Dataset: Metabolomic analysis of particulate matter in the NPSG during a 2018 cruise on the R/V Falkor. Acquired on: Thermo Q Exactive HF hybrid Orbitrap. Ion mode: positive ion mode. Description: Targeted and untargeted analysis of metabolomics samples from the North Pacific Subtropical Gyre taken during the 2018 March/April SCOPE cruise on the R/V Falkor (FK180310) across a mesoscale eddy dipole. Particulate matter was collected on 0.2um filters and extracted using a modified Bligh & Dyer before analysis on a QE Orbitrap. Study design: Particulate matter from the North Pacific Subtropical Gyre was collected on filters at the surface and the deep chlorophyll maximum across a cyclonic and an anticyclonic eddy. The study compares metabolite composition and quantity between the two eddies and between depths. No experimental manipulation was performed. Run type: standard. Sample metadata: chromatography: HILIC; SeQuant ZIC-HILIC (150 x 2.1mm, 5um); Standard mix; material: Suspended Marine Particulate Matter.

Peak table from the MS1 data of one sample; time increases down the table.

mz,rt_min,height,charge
285.030,11.32,4.6e4,-
139.098,11.32,4.5e4,-
290.269,11.32,4.0e4,-
269.175,11.32,3.9e4,-
203.033,11.34,1.1e5,-
239.985,11.34,8.9e4,-
197.154,11.34,6.6e4,-
482.938,11.34,3.5e4,-
244.060,11.35,1.6e5,-
686.086,11.35,1.2e5,-
456.959,11.35,6.2e4,-
254.999,11.35,6.0e4,-
142.034,11.35,5.8e4,-
289.000,11.35,4.2e4,-
97.040,11.35,4.1e4,-
364.060,11.35,3.6e4,-
137.071,11.35,3.4e4,-
144.052,11.37,7.6e4,-
124.059,11.37,4.7e4,-
123.141,11.37,4.3e4,-
228.019,11.38,7.6e4,-
289.984,11.38,5.9e4,-
395.008,11.40,5.2e4,-
202.040,11.40,4.9e4,-
135.117,11.40,4.8e4,-
227.304,11.40,4.4e4,-
171.959,11.40,3.9e4,-
496.918,11.41,4.9e4,-
302.051,11.41,4.4e4,-
330.966,11.41,3.9e4,-
411.066,11.43,1.4e5,-
233.981,11.43,1.0e5,-
183.995,11.43,6.3e4,-
166.082,11.43,4.7e4,-
312.016,11.43,4.1e4,-
232.984,11.45,8.4e4,-
119.036,11.45,4.1e4,-
438.998,11.46,1.0e5,-
298.019,11.46,7.1e4,-
364.233,11.46,4.2e4,-
207.062,11.46,3.9e4,-
439.995,11.48,1.1e5,-
258.039,11.48,8.0e4,-
74.531,11.48,6.4e4,-
396.005,11.48,4.1e4,-
349.074,11.49,9.0e4,-
410.971,11.49,4.8e4,-
237.149,11.49,4.0e4,-
104.908,11.49,3.8e4,-
172.133,11.49,3.6e4,-
95.546,11.53,1.0e5,-
228.232,11.53,3.5e4,-
243.016,11.55,1.0e5,-
199.993,11.55,6.0e4,-
285.975,11.55,5.2e4,-
227.307,11.55,5.0e4,-
143.070,11.55,4.5e4,-
649.883,11.55,4.4e4,-
89.060,11.55,3.7e4,-
161.013,11.56,4.8e4,-
135.081,11.56,4.5e4,-
177.127,11.56,3.4e4,-
414.980,11.58,1.4e5,-
183.032,11.58,9.8e4,-
543.942,11.58,5.4e4,-
168.102,11.58,3.8e4,-
170.089,11.58,3.3e4,-
90.092,11.59,1.8e5,-
70.066,11.59,1.8e5,-
112.051,11.59,1.7e5,-
262.165,11.59,1.6e5,-
88.051,11.59,1.6e5,-
136.087,11.59,1.6e5,-
165.114,11.59,1.5e5,-
139.123,11.59,1.5e5,-
136.062,11.59,1.5e5,-
151.098,11.59,1.5e5,-
157.980,11.59,1.4e5,-
166.098,11.59,1.4e5,-
308.991,11.59,1.4e5,-
152.082,11.59,1.4e5,-
167.093,11.59,1.4e5,-
100.113,11.59,1.3e5,-
241.144,11.59,1.3e5,-
128.071,11.59,1.3e5,-
197.995,11.59,1.1e5,-
179.997,11.59,1.1e5,-
353.981,11.59,1.1e5,-
246.170,11.59,1.0e5,-
274.165,11.59,1.0e5,-
215.164,11.59,9.9e4,-
186.160,11.59,9.5e4,-
354.978,11.59,9.3e4,-
154.086,11.59,9.2e4,-
163.098,11.59,9.2e4,-
169.134,11.59,8.9e4,-
223.987,11.59,8.8e4,-
153.077,11.59,8.8e4,-
185.081,11.59,8.7e4,-
241.155,11.59,8.6e4,-
